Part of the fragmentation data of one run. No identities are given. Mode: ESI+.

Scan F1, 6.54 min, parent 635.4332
mass,rel. int.
90.979,126
158.959,82
159.964,92
175.951,116
184.886,85
212.096,113
226.870,290
226.951,737
255.029,85
264.270,72
264.922,108
282.268,77
297.228,80
301.133,95
301.154,100
302.146,121
332.909,77
346.775,105
353.195,72
366.035,141
377.252,95
388.847,69
391.814,105
394.224,80
410.908,103
430.833,69
433.311,95
457.296,128
497.215,95
505.250,98
517.320,74
620.618,82
632.248,100
633.426,82
633.485,141
635.439,999

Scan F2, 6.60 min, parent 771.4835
mass,rel. int.
86.095,255
126.054,88
184.074,999
184.893,90
185.077,243
200.952,162
204.082,116
210.060,90
226.949,243
228.952,127
233.117,102
238.951,102
258.913,95
264.257,121
264.847,116
295.860,123
306.912,88
308.293,97
315.196,93
406.098,155
428.130,88
430.835,153
467.241,104
468.993,100
477.179,95
500.995,114
513.232,93
587.503,93
606.540,102
614.620,95
633.596,111
650.988,100
692.658,100
729.038,100
767.497,97
771.488,568

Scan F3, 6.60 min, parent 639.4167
mass,rel. int.
91.980,999
158.964,629
167.097,685
184.072,851
200.948,407
226.947,500
233.118,907
250.113,722
261.031,462
264.268,925
283.213,611
283.910,555
334.837,462
342.811,518
344.790,537
355.255,666
366.942,851
409.103,389
434.002,444
553.333,370
582.406,611
619.594,389
623.270,426
636.427,777
636.810,833

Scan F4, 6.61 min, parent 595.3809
mass,rel. int.
121.065,44
184.890,87
186.085,58
190.927,44
200.951,119
213.056,26
216.944,30
252.879,37
253.877,99
264.266,42
267.132,47
271.145,54
283.201,49
285.851,36
308.907,55
320.861,125
332.946,26
346.794,100
347.162,37
350.660,59
390.294,58
395.349,42
412.245,54
414.772,49
437.193,38
446.530,40
453.751,45
511.090,50
538.316,51
577.034,33
592.405,61
593.374,54
595.385,999

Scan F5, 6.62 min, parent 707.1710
mass,rel. int.
86.099,21
99.081,11
125.000,70
128.962,13
168.058,12
184.073,999
185.076,58
282.279,14
285.013,14
357.202,11
363.933,14
370.835,10
437.199,12
565.553,14
660.577,11
707.167,141

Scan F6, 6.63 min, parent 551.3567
mass,rel. int.
78.979,93
128.953,72
133.088,77
140.970,66
162.940,74
200.948,54
218.077,59
272.966,54
293.173,57
303.186,99
345.178,124
345.234,161
363.193,65
404.901,50
434.235,72
438.261,43
443.203,41
447.262,66
455.265,77
465.236,59
478.269,45
505.239,63
513.210,61
548.360,63
548.481,79
549.292,48
549.373,70
551.357,999

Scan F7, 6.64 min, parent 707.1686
mass,rel. int.
86.095,27
97.102,10
104.109,17
124.996,12
164.943,13
165.090,11
184.073,999
185.073,73
200.952,15
226.949,25
364.880,12
371.105,12
455.882,10
504.864,11
626.480,10
642.960,10
703.572,20
707.168,199

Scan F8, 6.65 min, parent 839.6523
mass,rel. int.
125.003,50
158.964,53
184.074,999
200.964,58
204.079,53
205.098,55
226.952,366
332.145,48
356.353,54
362.921,111
415.776,59
429.285,53
430.912,106
451.329,48
498.911,52
544.922,55
545.762,69
570.200,51
577.524,69
634.588,50
652.598,76
654.614,183
655.605,77
656.599,527
657.611,187
658.604,47
660.593,58
745.393,66
778.560,66
778.612,162
779.612,113
780.589,437
781.597,308
782.586,101
817.502,54
837.674,76

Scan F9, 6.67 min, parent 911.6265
mass,rel. int.
86.098,257
90.976,118
140.066,211
158.962,149
190.911,92
200.955,131
226.951,211
252.878,92
305.980,134
306.002,103
310.936,265
312.903,105
326.308,105
363.932,123
370.889,116
377.246,90
379.174,151
404.921,103
436.918,90
477.212,123
505.259,92
558.542,131
581.945,116
606.126,100
656.608,259
657.360,116
666.650,100
670.613,331
722.564,221
744.832,90
781.586,185
785.611,90
796.040,95
840.673,149
853.677,180
911.627,999

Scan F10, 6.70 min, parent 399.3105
mass,rel. int.
83.068,70
86.096,76
163.032,80
184.075,294
184.886,101
197.978,82
264.264,53
283.061,64
298.273,97
311.291,76
330.198,70
341.273,47
397.291,68
399.309,999

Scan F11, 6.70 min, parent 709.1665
mass,rel. int.
85.104,51
86.097,36
104.110,57
124.998,34
138.053,48
184.072,999
185.074,194
186.075,32
200.952,142
216.924,53
224.886,30
226.988,42
230.963,39
248.037,54
254.301,33
256.963,43
282.267,34
284.285,34
297.301,39
300.893,29
311.314,37
339.884,51
370.881,33
378.904,32
395.838,36
450.339,43
528.483,32
565.548,100
566.555,56
603.914,32
691.588,33
705.307,32
705.666,38
707.169,694
707.467,106
709.171,310

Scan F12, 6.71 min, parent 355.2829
mass,rel. int.
78.982,106
86.095,88
90.977,154
96.995,68
99.119,55
101.047,119
105.038,84
107.084,70
121.106,77
125.002,68
133.066,64
144.087,68
149.132,66
156.106,101
161.134,62
175.148,152
182.898,101
184.079,273
184.887,71
195.138,57
203.178,62
215.184,154
261.184,123
264.266,59
265.269,39
277.346,39
278.248,66
279.249,68
280.187,57
297.254,60
298.273,71
299.166,51
311.193,60
340.271,81
353.283,62
355.280,999

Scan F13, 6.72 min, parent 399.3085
mass,rel. int.
91.979,48
128.954,73
139.036,50
184.071,140
184.882,46
185.076,54
186.884,41
188.919,43
264.271,29
279.232,54
316.165,46
339.341,50
373.112,51
391.114,38
397.140,45
397.289,37
399.306,999

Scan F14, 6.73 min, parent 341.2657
mass,rel. int.
79.052,151
81.068,73
86.060,54
111.078,134
112.119,78
114.129,71
121.157,69
172.121,56
185.178,71
222.757,53
226.216,71
240.142,54
240.195,56
264.265,167
273.072,56
304.294,69
327.168,85
341.265,999

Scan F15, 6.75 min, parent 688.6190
mass,rel. int.
158.968,67
159.075,63
173.130,45
184.075,48
209.075,50
216.929,46
223.991,39
226.955,48
249.110,41
263.084,67
264.268,76
277.207,56
286.986,76
288.158,56
293.966,48
320.337,49
333.100,44
352.892,38
353.799,45
381.299,49
421.897,50
444.287,49
476.806,35
483.005,73
496.323,38
549.542,56
551.514,63
560.392,49
589.084,50
655.873,48
673.167,65
676.740,41
685.450,69
686.284,38
686.615,76
688.618,999

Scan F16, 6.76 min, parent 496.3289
mass,rel. int.
90.976,311
158.944,90
158.964,611
159.963,78
209.077,69
226.952,953
229.047,141
238.787,46
252.879,159
259.242,69
294.903,60
346.787,104
351.086,48
360.221,97
362.204,97
428.050,53
429.274,67
441.119,72
441.217,60
455.315,65
456.061,85
471.248,60
493.407,81
494.381,85
494.582,150
496.329,999

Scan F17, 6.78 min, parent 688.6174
mass,rel. int.
80.948,43
142.047,45
184.077,60
185.889,43
214.096,41
216.923,185
224.875,36
226.953,68
264.927,37
276.260,72
289.918,36
304.124,35
343.334,52
346.233,44
350.911,40
353.275,36
369.825,37
395.274,44
403.188,43
414.775,45
415.156,45
419.184,40
459.280,36
459.358,50
474.255,37
530.535,39
551.491,60
605.406,50
619.452,48
627.431,65
633.010,55
657.382,61
685.596,39
685.635,44
686.476,75
688.620,999

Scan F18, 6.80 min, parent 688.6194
mass,rel. int.
90.976,110
124.998,64
128.954,50
148.948,51
184.076,103
216.913,67
216.938,54
226.951,93
309.809,58
352.810,32
355.104,31
374.910,54
383.290,56
412.966,42
441.834,45
445.220,49
467.326,33
485.199,57
487.985,54
545.118,28
550.293,57
550.388,42
639.319,38
657.430,90
663.611,40
667.593,67
685.350,74
685.436,81
686.432,39
686.935,56
688.620,999

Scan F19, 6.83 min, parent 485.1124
mass,rel. int.
80.949,726
140.069,299
148.004,367
158.963,350
184.888,444
184.976,333
197.093,213
211.148,384
216.929,376
224.970,248
228.231,282
230.111,376
284.817,273
288.192,324
295.182,478
299.067,418
306.119,316
313.059,333
339.156,452
345.012,435
346.778,324
348.200,205
358.299,299
359.152,350
367.238,410
437.226,213
437.262,299
439.264,213
443.305,333
455.277,265
482.320,307
483.334,384
485.120,999

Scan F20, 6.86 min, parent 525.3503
mass,rel. int.
85.104,65
184.887,123
202.900,92
211.203,54
216.920,60
226.952,63
237.059,65
252.877,180
258.278,76
259.091,49
282.823,82
283.248,58
312.293,47
320.866,143
378.239,44
389.845,60
431.233,89
443.152,72
455.309,54
467.303,56
504.510,118
505.482,74
509.309,92
514.493,44
518.817,60
522.270,49
522.525,71
522.607,82
523.292,65
523.341,114
523.424,60
523.520,114
525.353,999

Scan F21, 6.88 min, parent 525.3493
mass,rel. int.
78.975,53
120.982,64
123.114,55
132.984,54
162.911,55
184.889,75
252.876,385
264.926,47
283.265,91
284.270,50
291.152,46
293.171,60
293.214,49
320.835,62
320.866,62
346.790,53
350.222,40
352.893,42
383.212,42
395.168,43
425.275,43
437.213,57
453.505,80
455.224,87
463.212,49
463.304,61
481.253,54
522.264,44
522.325,62
522.592,222
522.762,109
523.262,64
523.331,105
523.568,44
523.771,57
525.351,999

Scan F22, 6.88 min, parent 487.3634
mass,rel. int.
90.978,437
147.000,59
158.959,67
184.894,66
188.085,81
226.948,116
227.935,67
240.225,52
285.295,57
325.161,57
326.172,60
328.171,71
352.800,66
354.169,91
354.982,40
397.235,53
416.147,43
437.263,62
446.299,47
468.195,86
471.414,71
484.340,91
485.119,98
485.323,69
487.359,999

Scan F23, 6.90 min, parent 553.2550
mass,rel. int.
80.946,25
84.056,30
90.977,43
99.079,19
123.040,27
133.100,33
133.982,20
148.933,21
158.960,40
217.024,24
223.066,20
226.955,99
232.096,24
268.299,21
283.259,35
285.141,22
290.020,20
311.231,22
311.282,37
312.308,25
388.286,26
415.280,23
419.186,62
420.954,36
425.324,20
437.265,55
443.026,25
485.329,25
515.403,20
522.323,28
534.524,20
548.417,25
550.631,70
551.639,23
551.711,22
553.258,999

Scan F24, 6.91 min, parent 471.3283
mass,rel. int.
80.948,81
128.955,144
135.004,120
137.017,83
158.963,160
181.080,77
198.998,79
200.952,695
217.061,50
301.210,61
304.853,50
324.149,79
333.274,50
362.349,94
399.277,79
407.270,74
430.299,70
468.307,129
468.459,74
469.255,52
469.304,230
471.329,999

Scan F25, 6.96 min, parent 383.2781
mass,rel. int.
117.986,87
118.972,116
184.073,69
186.887,47
313.189,45
313.333,83
381.308,171
383.280,999

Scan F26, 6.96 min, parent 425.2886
mass,rel. int.
82.944,625
122.947,373
158.966,495
184.073,308
184.888,420
225.079,308
235.134,290
242.845,299
249.224,233
289.163,364
307.224,476
315.162,299
316.120,280
323.153,290
341.209,327
357.244,280
365.189,261
409.356,336
423.371,345
425.282,999

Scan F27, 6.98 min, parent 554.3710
mass,rel. int.
82.946,164
90.976,70
109.101,76
148.980,81
158.155,60
158.964,241
184.884,77
216.921,99
217.074,76
218.921,77
226.955,337
257.132,46
264.196,100
284.820,44
298.275,76
311.295,134
312.724,65
312.955,42
315.166,67
331.197,74
346.138,79
347.210,58
352.904,134
353.806,70
387.116,63
419.180,81
420.353,65
481.368,46
486.131,49
521.330,88
538.387,62
549.292,88
551.342,93
551.626,67
552.609,83
554.373,999

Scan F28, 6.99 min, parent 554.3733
mass,rel. int.
80.945,59
90.976,163
128.959,63
148.963,42
158.959,35
165.013,47
200.950,36
214.989,34
216.924,204
218.916,121
225.076,35
226.948,183
252.877,39
264.262,35
266.293,87
277.111,56
283.263,150
285.005,52
285.808,42
286.052,34
301.964,45
311.292,63
313.223,42
317.169,49
352.951,42
373.027,50
452.967,44
485.233,44
495.840,36
518.346,47
551.569,40
551.599,50
551.636,114
552.562,52
552.681,63
554.371,999

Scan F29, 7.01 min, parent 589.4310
mass,rel. int.
90.979,85
140.068,67
158.963,131
184.892,128
184.980,71
202.984,74
203.915,57
216.929,80
226.953,147
230.932,87
238.143,53
252.119,90
252.875,227
269.063,44
305.243,73
320.869,60
328.886,76
383.002,67
400.987,53
438.305,55
447.180,51
449.299,87
451.302,76
453.279,149
474.300,46
476.985,51
503.336,48
518.983,53
522.261,57
583.381,62
586.433,73
587.324,62
587.462,60
587.539,140
587.676,58
589.435,999

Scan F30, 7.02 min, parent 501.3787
mass,rel. int.
84.081,25
90.976,543
158.965,619
159.981,36
160.970,30
161.019,47
184.893,116
185.192,24
200.956,23
213.108,21
226.877,34
226.952,430
227.963,24
240.232,80
242.848,36
252.877,67
295.221,28
301.073,23
305.166,25
330.138,24
369.784,22
401.281,39
435.226,18
436.979,27
438.237,24
438.270,29
445.337,16
454.243,24
455.142,24
459.202,40
461.256,20
498.105,17
499.407,22
501.379,999

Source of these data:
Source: Cutibacterium acnes
Acquired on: maXis
Preparation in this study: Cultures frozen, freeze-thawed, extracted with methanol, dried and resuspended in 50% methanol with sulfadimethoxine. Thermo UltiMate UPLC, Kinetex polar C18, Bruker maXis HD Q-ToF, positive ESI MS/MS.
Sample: time: 72 h anaerobic incubation; material: bacterial culture; extract: methanol; strain: Propionibacterium acnes HL036PA2; medium: fecal culture medium with bile salts; method: polar C18 reverse phase, positive ESI, maXis Q-ToF
Study: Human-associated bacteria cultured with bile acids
